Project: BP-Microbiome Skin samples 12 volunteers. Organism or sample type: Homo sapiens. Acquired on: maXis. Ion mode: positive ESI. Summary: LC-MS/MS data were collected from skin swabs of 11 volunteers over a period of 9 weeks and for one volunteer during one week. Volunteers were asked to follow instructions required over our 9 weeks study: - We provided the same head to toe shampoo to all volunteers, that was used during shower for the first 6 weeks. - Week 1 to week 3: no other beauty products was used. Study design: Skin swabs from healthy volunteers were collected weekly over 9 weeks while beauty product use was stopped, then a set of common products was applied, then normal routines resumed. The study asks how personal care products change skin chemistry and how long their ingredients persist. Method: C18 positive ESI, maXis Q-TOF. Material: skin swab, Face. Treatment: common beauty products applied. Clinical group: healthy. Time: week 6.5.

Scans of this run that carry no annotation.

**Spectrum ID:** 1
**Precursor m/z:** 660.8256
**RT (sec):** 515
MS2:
mass=87.046; y=866
mass=120.055; y=826
mass=123.135; y=986
mass=140.070; y=733
mass=163.080; y=906
mass=223.162; y=760
mass=251.128; y=760
mass=267.171; y=919
mass=297.243; y=760
mass=304.231; y=733
mass=399.241; y=746
mass=401.309; y=746
mass=413.269; y=906
mass=433.325; y=799
mass=444.210; y=999
mass=479.239; y=812
mass=657.482; y=786
mass=658.849; y=746

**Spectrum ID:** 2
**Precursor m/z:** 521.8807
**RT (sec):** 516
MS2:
mass=77.998; y=823
mass=85.100; y=770
mass=173.151; y=904
mass=177.111; y=837
mass=185.139; y=918
mass=211.114; y=797
mass=231.198; y=783
mass=240.074; y=729
mass=243.180; y=878
mass=298.269; y=742
mass=311.251; y=797
mass=342.769; y=810
mass=405.245; y=729
mass=466.727; y=864
mass=469.962; y=756
mass=484.419; y=999
mass=489.323; y=823
mass=519.351; y=810

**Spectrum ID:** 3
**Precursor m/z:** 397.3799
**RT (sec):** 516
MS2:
mass=105.072; y=657
mass=109.104; y=723
mass=117.956; y=697
mass=125.095; y=749
mass=136.961; y=684
mass=147.116; y=670
mass=148.974; y=592
mass=158.960; y=749
mass=162.134; y=855
mass=175.006; y=552
mass=184.888; y=710
mass=190.896; y=552
mass=202.999; y=789
mass=212.066; y=999
mass=236.995; y=881
mass=278.014; y=565
mass=284.818; y=802
mass=285.046; y=605

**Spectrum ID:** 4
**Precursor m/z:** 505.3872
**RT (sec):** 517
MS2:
mass=133.085; y=541
mass=166.091; y=599
mass=210.122; y=475
mass=214.155; y=633
mass=221.138; y=999
mass=232.133; y=524
mass=243.171; y=566
mass=318.805; y=575
mass=353.210; y=599
mass=362.220; y=541
mass=375.190; y=599
mass=400.812; y=516
mass=457.344; y=475
mass=489.799; y=583
mass=496.836; y=624
mass=496.878; y=624
mass=497.875; y=516
mass=499.853; y=549

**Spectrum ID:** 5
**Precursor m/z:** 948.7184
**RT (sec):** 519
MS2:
mass=117.092; y=492
mass=123.948; y=439
mass=158.973; y=545
mass=177.116; y=454
mass=249.144; y=500
mass=254.830; y=447
mass=268.828; y=462
mass=314.867; y=530
mass=413.261; y=484
mass=452.739; y=394
mass=499.330; y=416
mass=559.345; y=401
mass=701.355; y=409
mass=752.828; y=515
mass=854.506; y=401
mass=909.626; y=401
mass=945.736; y=416
mass=948.730; y=999

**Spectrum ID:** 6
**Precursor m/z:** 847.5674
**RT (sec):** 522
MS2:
mass=117.092; y=62
mass=135.111; y=59
mass=157.126; y=65
mass=259.154; y=67
mass=291.021; y=63
mass=346.722; y=66
mass=406.944; y=55
mass=416.760; y=53
mass=447.362; y=55
mass=456.537; y=64
mass=457.291; y=999
mass=458.297; y=165
mass=459.291; y=102
mass=460.317; y=63
mass=535.035; y=59
mass=572.168; y=56
mass=764.496; y=68
mass=847.572; y=58

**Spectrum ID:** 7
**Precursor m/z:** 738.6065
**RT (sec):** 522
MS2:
mass=103.078; y=536
mass=145.127; y=999
mass=182.952; y=471
mass=195.041; y=552
mass=227.057; y=536
mass=283.113; y=414
mass=289.237; y=422
mass=314.204; y=560
mass=341.207; y=455
mass=357.766; y=503
mass=372.780; y=398
mass=438.018; y=406
mass=458.382; y=422
mass=621.417; y=406
mass=721.622; y=455
mass=735.691; y=390
mass=736.991; y=414
mass=738.608; y=569

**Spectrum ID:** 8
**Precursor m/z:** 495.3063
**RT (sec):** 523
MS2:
mass=82.944; y=121
mass=180.872; y=91
mass=195.108; y=119
mass=204.902; y=104
mass=240.158; y=87
mass=289.914; y=100
mass=308.267; y=78
mass=370.787; y=117
mass=404.802; y=124
mass=457.298; y=104
mass=459.413; y=98
mass=475.327; y=89
mass=476.390; y=126
mass=483.292; y=104
mass=492.861; y=87
mass=493.188; y=78
mass=493.372; y=163
mass=495.308; y=999

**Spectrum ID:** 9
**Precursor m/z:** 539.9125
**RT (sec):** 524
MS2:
mass=115.113; y=999
mass=117.092; y=738
mass=143.070; y=313
mass=173.157; y=415
mass=173.840; y=313
mass=174.158; y=411
mass=214.156; y=299
mass=231.196; y=565
mass=231.231; y=308
mass=232.204; y=294
mass=233.181; y=341
mass=284.309; y=299
mass=291.218; y=364
mass=298.736; y=313
mass=399.190; y=294
mass=536.048; y=294
mass=537.376; y=285
mass=538.384; y=378

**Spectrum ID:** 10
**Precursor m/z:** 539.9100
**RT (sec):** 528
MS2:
mass=81.031; y=590
mass=102.860; y=552
mass=117.091; y=694
mass=119.083; y=457
mass=143.108; y=533
mass=173.151; y=999
mass=175.136; y=466
mass=241.206; y=495
mass=281.290; y=552
mass=295.901; y=609
mass=310.841; y=466
mass=381.330; y=628
mass=393.305; y=485
mass=413.301; y=495
mass=470.325; y=590
mass=483.427; y=495
mass=537.369; y=609
mass=537.427; y=628

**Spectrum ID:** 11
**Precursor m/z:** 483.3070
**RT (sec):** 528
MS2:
mass=140.153; y=134
mass=141.162; y=134
mass=204.035; y=170
mass=294.941; y=132
mass=315.093; y=160
mass=326.314; y=104
mass=357.901; y=101
mass=387.101; y=114
mass=397.318; y=132
mass=412.829; y=137
mass=425.203; y=114
mass=436.780; y=109
mass=441.249; y=127
mass=448.061; y=175
mass=460.654; y=109
mass=465.329; y=150
mass=481.379; y=134
mass=483.308; y=999

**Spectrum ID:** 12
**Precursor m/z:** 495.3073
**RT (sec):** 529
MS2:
mass=81.073; y=190
mass=90.975; y=144
mass=155.179; y=136
mass=171.008; y=187
mass=209.918; y=155
mass=211.167; y=174
mass=213.194; y=195
mass=215.178; y=144
mass=239.170; y=163
mass=404.786; y=125
mass=426.836; y=139
mass=449.809; y=134
mass=454.111; y=150
mass=455.349; y=248
mass=475.391; y=125
mass=479.377; y=134
mass=482.483; y=182
mass=495.308; y=999

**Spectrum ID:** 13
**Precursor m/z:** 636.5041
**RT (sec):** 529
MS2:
mass=99.085; y=914
mass=127.115; y=779
mass=133.088; y=658
mass=143.106; y=646
mass=177.114; y=646
mass=198.121; y=755
mass=241.111; y=670
mass=243.163; y=938
mass=291.188; y=658
mass=301.205; y=670
mass=339.154; y=646
mass=384.758; y=719
mass=391.314; y=646
mass=491.239; y=682
mass=617.405; y=731
mass=629.396; y=719
mass=634.442; y=646
mass=636.509; y=999

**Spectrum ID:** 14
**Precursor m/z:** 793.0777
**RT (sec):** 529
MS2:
mass=101.098; y=666
mass=117.090; y=645
mass=157.123; y=708
mass=179.173; y=759
mass=200.957; y=780
mass=275.921; y=968
mass=321.185; y=833
mass=323.894; y=718
mass=393.334; y=718
mass=424.261; y=645
mass=432.056; y=884
mass=476.685; y=697
mass=486.654; y=687
mass=549.427; y=864
mass=583.417; y=687
mass=604.453; y=999
mass=641.440; y=666
mass=790.622; y=759

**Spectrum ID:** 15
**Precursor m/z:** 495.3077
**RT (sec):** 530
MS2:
mass=95.099; y=366
mass=147.116; y=221
mass=158.964; y=299
mass=184.886; y=510
mass=193.880; y=247
mass=228.026; y=299
mass=243.134; y=371
mass=283.193; y=366
mass=311.830; y=221
mass=314.895; y=247
mass=322.319; y=247
mass=326.156; y=211
mass=358.763; y=268
mass=429.333; y=258
mass=450.378; y=268
mass=480.451; y=278
mass=493.378; y=278
mass=495.307; y=999

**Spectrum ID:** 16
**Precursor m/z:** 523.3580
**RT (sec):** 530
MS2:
mass=99.119; y=213
mass=131.082; y=213
mass=167.046; y=222
mass=184.885; y=230
mass=184.983; y=239
mass=190.906; y=363
mass=203.159; y=205
mass=235.999; y=278
mass=288.821; y=273
mass=297.820; y=230
mass=298.362; y=303
mass=381.329; y=393
mass=407.771; y=205
mass=457.366; y=290
mass=479.423; y=239
mass=508.335; y=230
mass=521.352; y=226
mass=523.362; y=999

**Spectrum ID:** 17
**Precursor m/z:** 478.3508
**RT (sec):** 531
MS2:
mass=76.084; y=257
mass=106.036; y=248
mass=116.115; y=234
mass=148.947; y=315
mass=149.061; y=590
mass=168.037; y=257
mass=182.895; y=270
mass=187.114; y=239
mass=200.107; y=252
mass=211.042; y=274
mass=211.103; y=315
mass=213.167; y=252
mass=221.117; y=288
mass=293.907; y=230
mass=295.262; y=999
mass=296.264; y=522
mass=310.883; y=292
mass=372.749; y=252

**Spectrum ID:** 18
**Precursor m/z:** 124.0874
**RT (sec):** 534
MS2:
mass=92.879; y=150
mass=124.086; y=999

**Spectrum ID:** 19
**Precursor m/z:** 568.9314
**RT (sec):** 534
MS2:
mass=97.067; y=231
mass=115.113; y=999
mass=115.971; y=262
mass=117.091; y=391
mass=133.090; y=238
mass=173.155; y=279
mass=174.154; y=360
mass=175.129; y=462
mass=175.156; y=228
mass=183.102; y=224
mass=214.150; y=265
mass=231.198; y=567
mass=243.177; y=282
mass=251.181; y=235
mass=255.163; y=251
mass=327.773; y=231
mass=346.959; y=299
mass=482.369; y=292

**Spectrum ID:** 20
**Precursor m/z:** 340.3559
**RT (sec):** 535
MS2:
mass=88.980; y=98
mass=114.125; y=205
mass=145.047; y=285
mass=188.006; y=223
mass=190.904; y=227
mass=219.038; y=227
mass=282.822; y=161
mass=293.257; y=147
mass=296.089; y=245
mass=298.839; y=174
mass=315.075; y=156
mass=322.207; y=232
mass=338.253; y=174
mass=338.338; y=210
mass=340.354; y=999

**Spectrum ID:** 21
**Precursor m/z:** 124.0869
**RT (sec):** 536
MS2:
mass=95.868; y=57
mass=124.087; y=999

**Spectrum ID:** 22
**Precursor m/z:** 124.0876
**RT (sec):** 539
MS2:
mass=108.047; y=255
mass=124.088; y=999

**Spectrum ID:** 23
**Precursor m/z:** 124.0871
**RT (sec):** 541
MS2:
mass=123.093; y=326
mass=123.935; y=26
mass=124.039; y=124
mass=124.088; y=999

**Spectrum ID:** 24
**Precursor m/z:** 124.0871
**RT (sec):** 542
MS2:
mass=122.967; y=61
mass=123.090; y=151
mass=123.117; y=90
mass=123.963; y=85
mass=123.967; y=77
mass=124.037; y=165
mass=124.088; y=999

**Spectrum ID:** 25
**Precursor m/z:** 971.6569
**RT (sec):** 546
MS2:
mass=142.934; y=187
mass=173.149; y=180
mass=290.960; y=227
mass=367.205; y=197
mass=417.316; y=180
mass=425.757; y=190
mass=430.710; y=257
mass=465.346; y=180
mass=476.975; y=237
mass=493.320; y=184
mass=497.323; y=999
mass=498.332; y=498
mass=499.317; y=184
mass=532.665; y=184
mass=554.607; y=180
mass=796.277; y=224
mass=889.498; y=184
mass=968.652; y=244

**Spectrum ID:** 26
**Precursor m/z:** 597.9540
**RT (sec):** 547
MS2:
mass=95.088; y=238
mass=99.085; y=261
mass=115.113; y=831
mass=117.092; y=463
mass=140.070; y=255
mass=173.156; y=999
mass=203.172; y=235
mass=214.157; y=235
mass=214.214; y=275
mass=228.041; y=218
mass=233.172; y=225
mass=243.176; y=607
mass=272.200; y=245
mass=289.243; y=248
mass=291.216; y=292
mass=299.733; y=221
mass=347.278; y=342
mass=595.448; y=251

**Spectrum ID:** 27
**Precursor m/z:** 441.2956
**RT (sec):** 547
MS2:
mass=90.975; y=654
mass=101.062; y=409
mass=116.115; y=427
mass=125.037; y=744
mass=163.972; y=572
mass=226.951; y=454
mass=273.118; y=436
mass=295.095; y=527
mass=315.153; y=999
mass=316.766; y=445
mass=327.219; y=427
mass=370.339; y=390
mass=382.002; y=490
mass=385.429; y=472
mass=393.203; y=518
mass=403.207; y=418
mass=421.403; y=418
mass=425.353; y=436

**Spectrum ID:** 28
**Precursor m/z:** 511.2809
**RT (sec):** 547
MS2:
mass=82.945; y=243
mass=89.061; y=226
mass=99.046; y=270
mass=142.939; y=999
mass=143.001; y=210
mass=149.132; y=200
mass=158.968; y=176
mass=183.956; y=170
mass=193.123; y=200
mass=194.123; y=206
mass=211.133; y=190
mass=212.141; y=196
mass=218.930; y=176
mass=284.815; y=246
mass=332.951; y=210
mass=346.781; y=186
mass=381.326; y=176
mass=511.280; y=310

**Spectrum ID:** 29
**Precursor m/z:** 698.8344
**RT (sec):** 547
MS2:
mass=117.092; y=766
mass=127.151; y=999
mass=128.978; y=655
mass=133.090; y=655
mass=136.113; y=966
mass=137.136; y=611
mass=152.030; y=755
mass=178.123; y=655
mass=181.948; y=821
mass=186.122; y=666
mass=233.171; y=633
mass=235.159; y=655
mass=249.212; y=621
mass=264.850; y=966
mass=356.781; y=688
mass=426.281; y=621
mass=427.962; y=766
mass=654.447; y=655

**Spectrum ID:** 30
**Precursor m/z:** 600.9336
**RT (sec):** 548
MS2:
mass=76.077; y=344
mass=81.031; y=290
mass=115.113; y=618
mass=117.089; y=792
mass=118.101; y=282
mass=165.096; y=328
mass=173.154; y=999
mass=174.156; y=315
mass=175.133; y=452
mass=185.134; y=543
mass=205.150; y=319
mass=231.201; y=597
mass=243.176; y=303
mass=243.220; y=323
mass=251.187; y=282
mass=270.218; y=290
mass=347.285; y=319
mass=598.478; y=323
